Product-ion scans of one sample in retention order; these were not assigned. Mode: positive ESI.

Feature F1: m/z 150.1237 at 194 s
ms2 <- data.frame(mz = c(93.055, 93.069, 104.912, 105.055, 105.088, 106.067, 107.073, 115.066, 116.933, 117.068, 119.075, 120.082, 121.082, 122.096, 123.983, 133.088, 134.098, 134.942, 135.106, 135.132, 136.110, 138.093, 146.099, 150.128),
  intensity = c(4, 5, 8, 5, 7, 5, 5, 6, 6, 4, 5, 28, 4, 7, 5, 4, 45, 5, 100, 3, 9, 5, 6, 21))

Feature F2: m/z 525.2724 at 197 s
ms2 <- data.frame(mz = c(111.002, 130.102, 140.154, 193.082, 195.100, 209.074, 225.012, 229.995, 254.161, 259.949, 285.135, 306.843, 311.124, 313.883, 348.391, 350.802, 380.199, 381.154, 384.429, 388.815, 400.948, 404.791, 406.976, 408.233, 442.240, 464.158, 479.286, 523.268),
  intensity = c(69, 61, 55, 71, 65, 69, 86, 54, 54, 58, 67, 59, 70, 66, 80, 51, 61, 50, 100, 60, 79, 50, 64, 52, 84, 83, 51, 55))

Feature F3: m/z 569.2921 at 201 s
ms2 <- data.frame(mz = c(112.990, 142.131, 159.079, 167.084, 183.064, 195.111, 198.125, 230.953, 239.037, 267.128, 293.132, 321.263, 323.138, 323.167, 337.135, 371.234, 380.967, 397.857, 406.009, 406.438, 416.961, 420.863, 439.235, 446.405, 449.151, 490.681, 518.856, 538.010),
  intensity = c(68, 56, 68, 49, 59, 54, 54, 49, 34, 92, 52, 33, 53, 98, 34, 67, 48, 47, 100, 46, 51, 42, 45, 44, 51, 52, 52, 67))

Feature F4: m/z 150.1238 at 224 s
ms2 <- data.frame(mz = c(91.054, 95.070, 103.053, 104.050, 106.064, 107.073, 108.086, 116.939, 116.972, 118.070, 120.082, 121.091, 122.107, 134.098, 135.105, 136.111, 146.096),
  intensity = c(12, 4, 4, 5, 5, 4, 4, 4, 6, 4, 11, 6, 4, 32, 100, 4, 5))

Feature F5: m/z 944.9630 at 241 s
ms2 <- data.frame(mz = c(295.125, 323.146, 409.203, 449.907, 455.241, 467.204, 667.193, 699.713, 706.325, 734.830, 743.677, 766.585, 768.735, 809.934, 857.958, 868.418, 878.953),
  intensity = c(48, 57, 63, 70, 58, 100, 91, 24, 58, 75, 66, 28, 58, 42, 45, 66, 43))

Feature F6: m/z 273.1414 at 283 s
ms2 <- data.frame(mz = c(107.086, 159.075, 183.096, 204.127, 222.138, 235.127, 244.132, 253.135, 262.148, 263.142, 270.203, 271.153),
  intensity = c(48, 33, 50, 100, 89, 63, 81, 58, 48, 34, 35, 40))

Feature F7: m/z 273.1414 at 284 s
ms2 <- data.frame(mz = c(99.987, 105.071, 119.082, 133.102, 157.102, 167.042, 174.136, 183.079, 183.120, 192.096, 195.089, 196.082, 206.116, 207.099, 209.947, 214.143, 222.147, 235.124, 236.120, 244.132, 250.094, 253.150),
  intensity = c(53, 56, 50, 51, 60, 52, 48, 52, 48, 52, 52, 55, 48, 55, 51, 52, 60, 48, 56, 100, 56, 64))

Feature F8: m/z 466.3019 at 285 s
ms2 <- data.frame(mz = c(97.066, 143.087, 145.105, 158.081, 171.118, 183.116, 184.095, 189.129, 199.154, 200.155, 209.133, 210.138, 211.149, 212.129, 213.165, 225.164, 227.147, 237.161, 241.192, 243.176, 295.202, 295.251, 309.269, 319.242, 320.246, 337.252, 338.255, 412.285),
  intensity = c(17, 21, 18, 31, 22, 17, 15, 14, 25, 14, 46, 13, 30, 14, 35, 24, 34, 18, 17, 16, 18, 19, 14, 33, 36, 67, 50, 100))

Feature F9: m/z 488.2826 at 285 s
ms2 <- data.frame(mz = c(107.084, 139.011, 179.077, 180.047, 181.081, 195.094, 209.077, 223.093, 249.138, 257.085, 261.157, 262.155, 269.135, 271.087, 273.896, 314.807, 336.904, 342.074, 361.868, 382.880, 392.938, 399.180, 407.429, 413.266, 415.279, 451.101, 470.299, 471.291),
  intensity = c(29, 22, 35, 30, 26, 25, 30, 29, 24, 23, 24, 24, 25, 23, 23, 32, 34, 38, 24, 26, 25, 24, 26, 45, 28, 31, 100, 45))

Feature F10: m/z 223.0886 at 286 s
ms2 <- data.frame(mz = c(94.041, 101.951, 102.066, 105.035, 116.932, 116.967, 121.028, 121.127, 122.946, 127.977, 134.940, 149.025, 149.099, 150.023, 154.907, 156.977, 171.030, 174.987, 176.975, 187.062, 194.907, 200.953, 213.939),
  intensity = c(18, 34, 6, 17, 19, 5, 38, 6, 15, 13, 14, 100, 9, 16, 10, 16, 21, 18, 11, 18, 24, 12, 22))

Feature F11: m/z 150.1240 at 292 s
ms2 <- data.frame(mz = c(93.071, 103.052, 105.068, 107.074, 118.066, 119.072, 120.082, 121.083, 122.098, 133.102, 134.096, 135.105, 136.110),
  intensity = c(3, 3, 5, 7, 5, 3, 25, 4, 3, 4, 44, 100, 8))

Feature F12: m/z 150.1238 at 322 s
ms2 <- data.frame(mz = c(92.062, 93.071, 103.055, 104.060, 107.071, 108.073, 108.863, 118.066, 120.081, 121.087, 122.109, 133.086, 134.097, 135.105, 135.141, 136.108, 150.128),
  intensity = c(3, 4, 8, 4, 6, 3, 3, 6, 20, 12, 4, 3, 71, 100, 3, 14, 21))

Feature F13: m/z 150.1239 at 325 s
ms2 <- data.frame(mz = c(90.906, 106.064, 107.072, 109.087, 116.935, 118.066, 119.075, 120.081, 121.082, 122.094, 133.074, 133.090, 134.097, 134.942, 135.105, 136.108, 148.113, 150.126),
  intensity = c(4, 5, 7, 3, 3, 3, 3, 27, 3, 4, 3, 4, 51, 4, 100, 23, 3, 21))

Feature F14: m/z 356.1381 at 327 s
ms2 <- data.frame(mz = c(99.046, 118.029, 119.086, 147.033, 158.999, 164.021, 182.039, 185.088, 196.052, 198.022, 199.028, 219.057, 227.037, 228.060, 236.977, 237.067, 243.215, 266.123, 266.955, 275.123, 276.124, 294.056, 295.053, 305.140, 311.060, 315.181, 333.080, 347.147),
  intensity = c(19, 18, 19, 32, 30, 19, 19, 28, 19, 20, 17, 27, 19, 39, 19, 20, 19, 18, 20, 100, 21, 17, 19, 19, 25, 18, 18, 18))

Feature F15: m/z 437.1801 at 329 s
ms2 <- data.frame(mz = c(123.085, 126.101, 134.058, 137.101, 144.054, 149.017, 151.108, 157.017, 180.041, 183.168, 193.081, 197.025, 214.921, 235.130, 247.085, 277.982, 279.195, 303.161, 305.133, 307.107, 311.138, 326.265, 327.942, 332.873, 383.925, 417.188, 435.239, 435.281),
  intensity = c(73, 87, 89, 83, 81, 83, 71, 76, 86, 87, 92, 87, 86, 100, 83, 92, 89, 89, 75, 70, 70, 86, 78, 81, 89, 78, 70, 97))

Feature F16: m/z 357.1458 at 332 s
ms2 <- data.frame(mz = c(98.975, 112.990, 117.077, 125.035, 131.003, 131.087, 133.100, 138.023, 147.032, 152.067, 156.036, 158.998, 175.046, 181.122, 182.030, 219.052, 225.033, 228.059, 229.063, 267.119, 267.229, 276.131, 277.131, 291.043, 293.056, 311.061, 315.162, 333.243),
  intensity = c(27, 25, 17, 17, 21, 26, 17, 17, 17, 16, 19, 24, 16, 21, 18, 29, 19, 31, 17, 18, 17, 100, 19, 19, 71, 31, 17, 20))

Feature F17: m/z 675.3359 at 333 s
ms2 <- data.frame(mz = c(97.103, 109.108, 124.120, 133.099, 137.054, 145.047, 149.130, 150.139, 161.133, 163.059, 163.114, 169.099, 175.151, 185.135, 187.168, 215.180, 231.211, 241.196, 259.205, 260.211, 268.065, 283.216, 351.253, 357.167, 407.205, 448.889, 511.588, 673.396),
  intensity = c(20, 37, 19, 19, 22, 21, 34, 20, 80, 46, 19, 19, 34, 37, 23, 19, 20, 41, 100, 36, 20, 25, 68, 20, 21, 22, 27, 19))

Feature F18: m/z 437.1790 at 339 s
ms2 <- data.frame(mz = c(90.026, 103.039, 119.082, 123.083, 125.062, 159.112, 173.074, 193.054, 207.131, 209.114, 221.122, 223.130, 245.062, 250.151, 291.200, 295.149, 297.125, 303.119, 342.871, 355.976, 359.148, 371.050, 371.112, 377.225, 379.183, 393.886, 419.236, 435.248),
  intensity = c(42, 46, 47, 40, 40, 39, 39, 40, 38, 42, 44, 39, 46, 38, 44, 42, 47, 100, 40, 44, 40, 44, 42, 46, 38, 50, 40, 61))

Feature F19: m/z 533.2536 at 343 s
ms2 <- data.frame(mz = c(107.967, 203.058, 235.130, 262.913, 293.060, 294.899, 301.166, 307.202, 316.879, 317.209, 319.080, 329.165, 333.131, 335.212, 348.870, 349.201, 363.172, 370.827, 372.228, 385.201, 422.211, 424.488, 433.192, 435.099, 445.291, 449.897, 471.190, 473.248),
  intensity = c(43, 100, 45, 46, 41, 36, 45, 50, 44, 59, 45, 37, 34, 46, 37, 38, 59, 36, 72, 32, 33, 45, 37, 35, 50, 32, 32, 58))

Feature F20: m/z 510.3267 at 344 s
ms2 <- data.frame(mz = c(104.107, 105.108, 107.974, 113.059, 121.106, 132.102, 159.966, 165.096, 169.104, 220.187, 220.953, 239.123, 251.128, 280.057, 288.043, 321.127, 322.191, 327.935, 337.237, 350.157, 359.227, 363.904, 379.132, 383.403, 384.889, 394.996, 447.259, 449.262),
  intensity = c(90, 26, 24, 32, 22, 100, 28, 22, 22, 22, 23, 21, 25, 23, 25, 25, 23, 37, 24, 24, 29, 21, 23, 28, 21, 28, 21, 25))

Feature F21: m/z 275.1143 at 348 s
ms2 <- data.frame(mz = c(91.055, 105.072, 111.027, 112.993, 119.087, 131.001, 133.101, 138.026, 140.995, 142.076, 145.103, 146.950, 147.028, 148.074, 149.011, 152.986, 156.036, 158.999, 161.058, 161.131, 167.004, 191.022, 194.099, 212.949, 214.140, 214.184, 230.929, 234.133),
  intensity = c(26, 33, 17, 40, 23, 100, 28, 17, 17, 13, 14, 15, 17, 15, 24, 36, 44, 23, 14, 14, 14, 22, 18, 17, 14, 15, 14, 14))

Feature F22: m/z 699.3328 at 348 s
ms2 <- data.frame(mz = c(196.127, 210.088, 263.158, 294.121, 309.225, 315.196, 321.052, 322.141, 322.173, 363.138, 378.017, 393.187, 450.248, 466.993, 478.285, 485.344, 487.152, 521.157, 525.272, 533.758, 537.298, 596.208, 609.381, 615.314, 619.207, 635.205, 637.399, 661.668),
  intensity = c(59, 61, 92, 89, 76, 53, 62, 80, 62, 78, 82, 59, 82, 55, 54, 65, 57, 62, 100, 66, 54, 70, 62, 82, 55, 59, 57, 54))

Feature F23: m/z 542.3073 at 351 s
ms2 <- data.frame(mz = c(104.108, 107.970, 109.064, 150.965, 184.075, 186.079, 194.090, 221.116, 223.127, 238.143, 275.236, 277.141, 290.253, 333.211, 361.128, 384.859, 391.379, 422.957, 424.403, 441.487, 442.491, 451.500, 463.191, 471.127, 471.274, 480.486, 481.238, 525.323),
  intensity = c(25, 14, 16, 13, 100, 14, 16, 16, 12, 17, 13, 12, 12, 13, 13, 15, 15, 13, 19, 12, 16, 16, 12, 13, 18, 20, 17, 15))

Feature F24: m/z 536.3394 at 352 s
ms2 <- data.frame(mz = c(104.108, 107.115, 119.086, 121.066, 132.104, 178.102, 184.107, 193.082, 209.045, 221.122, 242.983, 263.084, 263.159, 275.150, 307.115, 338.884, 361.843, 369.125, 384.851, 395.092, 407.651, 441.667, 445.296, 451.271, 453.201, 485.809, 500.277, 534.274),
  intensity = c(100, 40, 37, 36, 83, 37, 33, 38, 40, 34, 36, 36, 36, 45, 35, 35, 37, 33, 34, 35, 35, 39, 34, 33, 33, 34, 33, 69))

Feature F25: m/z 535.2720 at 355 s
ms2 <- data.frame(mz = c(104.107, 109.100, 127.046, 137.096, 181.092, 185.045, 210.079, 216.910, 222.084, 265.105, 276.138, 292.134, 307.219, 329.378, 349.208, 357.096, 373.226, 374.250, 379.175, 394.163, 412.167, 423.869, 429.274, 443.303, 465.278, 473.327, 475.296, 533.271),
  intensity = c(79, 68, 84, 73, 99, 62, 68, 64, 78, 100, 69, 78, 82, 66, 66, 74, 73, 91, 69, 92, 64, 61, 74, 64, 70, 61, 66, 96))

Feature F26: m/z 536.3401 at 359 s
ms2 <- data.frame(mz = c(104.108, 105.110, 115.081, 132.103, 137.059, 177.084, 191.065, 193.131, 221.074, 236.141, 296.919, 331.259, 333.240, 349.160, 352.089, 359.272, 361.168, 361.229, 368.688, 373.061, 419.239, 423.893, 447.238, 476.273, 478.302, 511.061, 519.331, 534.341),
  intensity = c(100, 24, 22, 25, 28, 22, 25, 31, 22, 22, 24, 23, 22, 21, 23, 23, 29, 26, 24, 25, 27, 24, 25, 27, 28, 22, 23, 23))

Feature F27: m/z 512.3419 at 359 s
ms2 <- data.frame(mz = c(104.107, 107.086, 119.084, 123.045, 132.101, 135.114, 153.097, 205.176, 245.109, 252.144, 277.097, 280.167, 309.140, 323.940, 325.130, 325.959, 328.887, 336.831, 336.919, 353.195, 375.298, 392.248, 400.155, 403.206, 405.824, 407.851, 449.289, 450.336),
  intensity = c(100, 27, 22, 25, 38, 25, 33, 24, 20, 21, 23, 21, 28, 22, 23, 22, 21, 18, 23, 20, 18, 25, 24, 28, 20, 28, 29, 19))

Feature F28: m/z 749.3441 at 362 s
ms2 <- data.frame(mz = c(74.876, 155.103, 200.956, 277.903, 287.145, 306.957, 347.039, 383.161, 384.202, 402.232, 466.197, 470.935, 477.836, 479.155, 523.294, 575.734, 587.320, 604.003, 606.833, 607.181, 629.799, 636.861, 658.742, 661.979, 664.741, 665.224, 701.382, 747.420),
  intensity = c(95, 55, 52, 65, 49, 63, 69, 73, 46, 51, 52, 59, 72, 56, 54, 55, 100, 87, 56, 71, 51, 52, 46, 46, 57, 50, 45, 45))

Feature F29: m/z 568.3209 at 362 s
ms2 <- data.frame(mz = c(119.086, 135.000, 137.057, 158.958, 160.117, 173.134, 175.072, 180.084, 184.073, 196.094, 199.081, 235.133, 249.198, 261.186, 293.097, 317.212, 323.127, 338.250, 349.253, 355.874, 376.903, 395.289, 415.385, 432.864, 433.465, 506.321, 523.212, 550.312),
  intensity = c(9, 7, 7, 7, 9, 8, 9, 10, 100, 8, 9, 13, 7, 7, 8, 7, 7, 9, 7, 9, 8, 8, 8, 7, 8, 8, 9, 8))

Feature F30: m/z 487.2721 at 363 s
ms2 <- data.frame(mz = c(104.110, 124.047, 151.070, 166.095, 185.042, 201.012, 216.924, 237.145, 239.132, 248.122, 270.891, 309.907, 324.886, 336.116, 342.955, 345.133, 348.933, 349.163, 353.150, 355.398, 358.296, 359.220, 384.858, 393.392, 439.206, 453.781, 467.237, 483.740),
  intensity = c(69, 64, 65, 72, 69, 85, 85, 79, 65, 71, 62, 71, 62, 82, 71, 65, 64, 89, 64, 65, 71, 67, 65, 100, 71, 78, 78, 69))

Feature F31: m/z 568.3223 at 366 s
ms2 <- data.frame(mz = c(104.108, 137.097, 163.014, 164.083, 166.066, 167.069, 184.075, 185.079, 186.083, 205.019, 225.174, 258.116, 385.276, 471.394, 489.924, 507.251, 528.214, 565.395),
  intensity = c(39, 3, 3, 3, 4, 3, 100, 5, 5, 4, 3, 5, 4, 4, 3, 4, 3, 5))

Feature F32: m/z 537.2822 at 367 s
ms2 <- data.frame(mz = c(117.073, 125.100, 133.095, 135.079, 147.044, 161.096, 193.085, 195.067, 235.127, 249.101, 251.125, 281.178, 283.093, 291.152, 306.219, 312.985, 333.171, 365.227, 377.264, 378.207, 386.191, 425.256, 429.205, 449.295, 501.078, 534.301, 535.322, 535.364),
  intensity = c(61, 63, 74, 56, 67, 73, 61, 56, 100, 50, 50, 70, 58, 54, 84, 50, 50, 54, 57, 57, 67, 58, 57, 50, 80, 50, 51, 82))

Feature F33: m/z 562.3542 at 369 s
ms2 <- data.frame(mz = c(101.059, 104.111, 135.120, 185.037, 221.154, 268.971, 279.123, 283.122, 294.895, 310.121, 319.268, 323.907, 333.145, 358.876, 359.219, 361.168, 376.903, 389.305, 401.266, 429.273, 437.826, 473.218, 480.894, 502.271, 530.282, 547.350, 548.408, 560.391),
  intensity = c(62, 80, 77, 62, 70, 59, 80, 66, 87, 100, 65, 58, 72, 59, 63, 73, 68, 75, 62, 55, 62, 72, 87, 85, 85, 58, 61, 58))

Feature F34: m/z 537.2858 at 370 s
ms2 <- data.frame(mz = c(104.107, 107.088, 121.103, 123.041, 145.098, 153.052, 161.096, 163.074, 173.131, 179.103, 197.095, 209.068, 217.121, 247.135, 249.141, 263.190, 267.204, 277.090, 281.137, 345.018, 350.235, 351.212, 453.319, 467.448, 483.337, 507.844, 511.205, 535.343),
  intensity = c(100, 70, 61, 83, 67, 79, 70, 71, 73, 85, 78, 73, 61, 70, 76, 71, 87, 74, 66, 65, 63, 63, 78, 82, 77, 65, 79, 61))

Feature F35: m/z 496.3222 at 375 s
ms2 <- data.frame(mz = c(104.108, 107.970, 125.003, 177.169, 181.082, 184.075, 185.081, 199.034, 221.146, 234.079, 239.096, 263.159, 287.166, 292.907, 304.148, 313.274, 314.268, 336.657, 340.917, 376.858, 391.292, 397.192, 435.308, 437.274, 443.312, 449.844, 478.330, 493.742),
  intensity = c(39, 7, 6, 8, 6, 100, 14, 11, 7, 7, 7, 6, 9, 7, 6, 13, 9, 8, 8, 7, 7, 7, 7, 7, 6, 6, 12, 7))

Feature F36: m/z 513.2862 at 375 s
ms2 <- data.frame(mz = c(104.109, 108.086, 125.022, 132.105, 159.966, 177.167, 181.045, 199.093, 213.957, 243.228, 261.222, 263.020, 278.179, 283.083, 286.923, 295.149, 300.932, 307.157, 308.222, 311.122, 347.219, 385.062, 385.308, 409.248, 449.321, 453.281, 454.300, 491.414),
  intensity = c(61, 56, 51, 62, 54, 46, 66, 44, 66, 100, 44, 46, 39, 51, 47, 52, 53, 53, 48, 50, 46, 66, 41, 46, 46, 94, 43, 76))

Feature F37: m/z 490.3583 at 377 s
ms2 <- data.frame(mz = c(104.108, 105.108, 107.967, 132.101, 133.109, 178.107, 220.932, 224.938, 233.114, 235.151, 238.219, 252.152, 263.161, 279.112, 320.201, 323.174, 332.673, 345.070, 351.880, 359.065, 367.268, 375.915, 426.298, 427.334, 430.268, 431.289, 465.244, 488.310),
  intensity = c(100, 19, 13, 49, 15, 67, 17, 19, 16, 16, 14, 17, 12, 13, 11, 19, 12, 17, 14, 15, 14, 12, 14, 15, 16, 13, 17, 12))

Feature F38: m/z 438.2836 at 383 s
ms2 <- data.frame(mz = c(121.060, 142.027, 204.151, 207.136, 218.990, 222.150, 232.098, 235.143, 239.244, 266.285, 267.287, 269.109, 284.293, 285.294, 287.331, 315.267, 327.082, 330.185, 331.300, 348.287, 374.220, 379.253, 384.905, 387.138, 393.227, 394.108, 406.763, 435.257),
  intensity = c(15, 12, 16, 13, 15, 11, 12, 13, 14, 100, 41, 11, 27, 19, 11, 18, 11, 15, 14, 13, 15, 12, 11, 13, 11, 16, 15, 13))

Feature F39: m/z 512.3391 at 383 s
ms2 <- data.frame(mz = c(109.069, 111.119, 186.861, 231.129, 237.146, 299.122, 319.262, 339.185, 342.860, 343.118, 353.266, 354.270, 359.126, 363.135, 378.873, 384.187, 409.261, 411.154, 415.824, 426.323, 430.356, 452.151, 453.282, 454.288, 456.439, 458.866, 467.268, 470.816),
  intensity = c(13, 11, 14, 10, 14, 12, 11, 11, 14, 9, 15, 12, 12, 12, 10, 12, 25, 12, 13, 10, 13, 10, 100, 37, 11, 11, 10, 10))

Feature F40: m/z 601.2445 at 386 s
ms2 <- data.frame(mz = c(153.075, 179.106, 237.106, 247.965, 262.923, 272.118, 273.222, 279.189, 283.193, 305.248, 317.167, 335.868, 357.243, 357.807, 367.204, 376.043, 385.225, 387.173, 389.294, 402.037, 407.253, 415.236, 444.805, 484.249, 488.814, 490.818, 559.322, 599.349),
  intensity = c(63, 67, 61, 73, 66, 58, 58, 78, 61, 79, 70, 84, 70, 69, 67, 88, 73, 66, 70, 60, 73, 69, 100, 64, 66, 93, 84, 61))

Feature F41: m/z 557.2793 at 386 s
ms2 <- data.frame(mz = c(107.968, 110.104, 111.121, 123.116, 125.132, 127.042, 135.003, 151.146, 218.925, 221.224, 229.003, 235.170, 239.240, 248.960, 251.118, 252.110, 257.247, 305.012, 313.275, 314.276, 319.276, 323.990, 338.214, 393.251, 433.184, 453.277, 462.039, 509.075),
  intensity = c(16, 13, 13, 17, 14, 16, 12, 18, 15, 29, 17, 13, 100, 14, 16, 14, 23, 15, 92, 22, 13, 14, 14, 13, 12, 16, 12, 13))

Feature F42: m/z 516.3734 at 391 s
ms2 <- data.frame(mz = c(96.096, 104.108, 105.069, 105.110, 132.102, 133.106, 155.137, 158.968, 195.097, 207.139, 227.071, 251.131, 259.135, 263.248, 291.937, 301.217, 310.314, 323.235, 339.136, 341.232, 397.195, 402.871, 405.263, 409.263, 447.204, 469.813, 513.353, 513.940),
  intensity = c(100, 73, 81, 85, 69, 72, 54, 58, 63, 84, 84, 67, 72, 63, 69, 73, 59, 58, 57, 63, 68, 69, 57, 73, 56, 60, 56, 56))

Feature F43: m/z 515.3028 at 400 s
ms2 <- data.frame(mz = c(121.101, 128.960, 157.079, 163.133, 163.950, 175.153, 183.101, 193.195, 195.094, 207.119, 226.951, 235.130, 248.925, 266.256, 277.100, 325.087, 335.150, 336.178, 359.042, 361.248, 361.861, 377.116, 380.823, 400.852, 437.860, 442.832, 455.176, 513.370),
  intensity = c(44, 45, 50, 49, 40, 47, 45, 50, 45, 51, 100, 51, 43, 55, 46, 55, 55, 46, 43, 44, 70, 44, 48, 41, 61, 50, 49, 42))

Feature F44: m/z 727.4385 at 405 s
ms2 <- data.frame(mz = c(151.109, 249.116, 255.076, 293.172, 301.200, 338.872, 341.155, 380.319, 389.176, 407.357, 409.875, 412.167, 413.262, 419.109, 420.197, 439.160, 454.845, 460.192, 477.097, 539.788, 566.768, 571.192, 574.164, 601.101, 632.759, 639.223, 710.200, 725.391),
  intensity = c(63, 66, 69, 60, 65, 49, 66, 100, 82, 57, 56, 88, 68, 54, 54, 66, 53, 53, 62, 63, 51, 63, 53, 62, 53, 73, 56, 54))

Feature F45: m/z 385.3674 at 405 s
ms2 <- data.frame(mz = c(159.119, 175.148, 188.155, 197.081, 202.109, 216.924, 223.091, 232.936, 234.901, 256.865, 256.894, 257.088, 267.263, 270.960, 284.873, 296.295, 301.148, 302.961, 308.228, 322.966, 324.328, 325.329, 326.337, 327.243, 342.844, 349.055, 354.884, 380.823),
  intensity = c(13, 17, 12, 13, 15, 10, 9, 13, 8, 12, 6, 12, 16, 10, 10, 16, 10, 6, 9, 17, 100, 25, 10, 9, 7, 14, 12, 11))

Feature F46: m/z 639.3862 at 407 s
ms2 <- data.frame(mz = c(97.103, 129.060, 150.105, 195.145, 214.120, 219.140, 220.944, 250.154, 263.200, 287.122, 298.891, 299.128, 311.138, 327.175, 328.094, 351.167, 353.251, 361.188, 367.990, 369.189, 369.863, 371.161, 381.142, 402.831, 409.203, 412.879, 428.326, 579.365),
  intensity = c(56, 75, 57, 58, 51, 71, 65, 75, 56, 100, 56, 76, 78, 81, 89, 54, 64, 82, 75, 60, 51, 58, 67, 54, 60, 69, 53, 62))

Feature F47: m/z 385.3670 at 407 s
ms2 <- data.frame(mz = c(121.104, 123.116, 125.093, 141.049, 158.099, 177.082, 179.111, 232.140, 254.218, 257.226, 267.261, 272.013, 272.883, 273.150, 284.279, 299.190, 309.165, 322.956, 324.328, 325.328, 326.021, 326.157, 326.326, 333.218, 343.228, 351.175, 352.272, 373.785),
  intensity = c(13, 12, 25, 5, 16, 12, 11, 17, 7, 8, 18, 15, 17, 16, 9, 12, 7, 12, 100, 40, 6, 13, 23, 10, 15, 12, 12, 7))

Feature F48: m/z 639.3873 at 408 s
ms2 <- data.frame(mz = c(138.070, 181.122, 194.007, 197.155, 222.159, 254.165, 257.166, 293.105, 311.153, 324.087, 334.135, 334.888, 337.172, 363.271, 388.274, 398.970, 405.252, 430.847, 437.794, 456.223, 472.783, 477.085, 491.855, 498.791, 503.148, 513.810, 542.924, 549.837),
  intensity = c(58, 72, 72, 67, 63, 62, 59, 73, 81, 79, 78, 96, 65, 69, 67, 67, 58, 64, 67, 69, 72, 100, 63, 60, 65, 60, 97, 59))

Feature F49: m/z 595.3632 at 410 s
ms2 <- data.frame(mz = c(128.956, 138.136, 185.083, 223.195, 253.144, 268.121, 270.152, 277.177, 289.142, 289.223, 292.897, 296.196, 308.896, 319.062, 345.119, 351.141, 375.121, 408.793, 416.856, 419.207, 420.276, 420.851, 424.833, 475.308, 491.321, 501.354, 577.791, 593.384),
  intensity = c(82, 100, 70, 77, 69, 77, 86, 78, 68, 72, 57, 70, 81, 59, 68, 64, 57, 69, 59, 64, 61, 64, 55, 58, 95, 59, 61, 100))

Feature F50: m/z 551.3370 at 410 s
ms2 <- data.frame(mz = c(123.041, 123.078, 131.048, 145.055, 150.071, 191.110, 218.934, 233.127, 235.127, 238.124, 270.148, 279.126, 288.932, 328.877, 331.199, 363.249, 364.118, 392.821, 420.227, 429.163, 455.309, 456.818, 459.847, 491.317, 494.349, 507.514, 519.355, 549.329),
  intensity = c(100, 84, 95, 85, 74, 95, 70, 93, 68, 62, 74, 63, 73, 84, 67, 68, 68, 81, 82, 68, 90, 74, 90, 74, 63, 75, 64, 73))

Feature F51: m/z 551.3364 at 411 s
ms2 <- data.frame(mz = c(123.085, 126.025, 175.950, 194.939, 199.095, 207.018, 207.142, 209.077, 220.143, 223.108, 236.126, 238.963, 247.166, 247.204, 249.188, 271.110, 271.337, 302.185, 325.044, 330.217, 338.199, 375.290, 377.255, 469.813, 502.338, 548.343, 549.331, 549.392),
  intensity = c(80, 59, 63, 84, 59, 72, 61, 65, 65, 68, 61, 84, 67, 75, 66, 70, 65, 65, 100, 79, 63, 92, 74, 67, 67, 71, 66, 75))

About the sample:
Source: Acropora yongei
MS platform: maXis
Sample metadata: method: C18 UPLC, positive ESI, maXis Q-TOF; extract: 70% methanol; material: coral tissue extract
Title: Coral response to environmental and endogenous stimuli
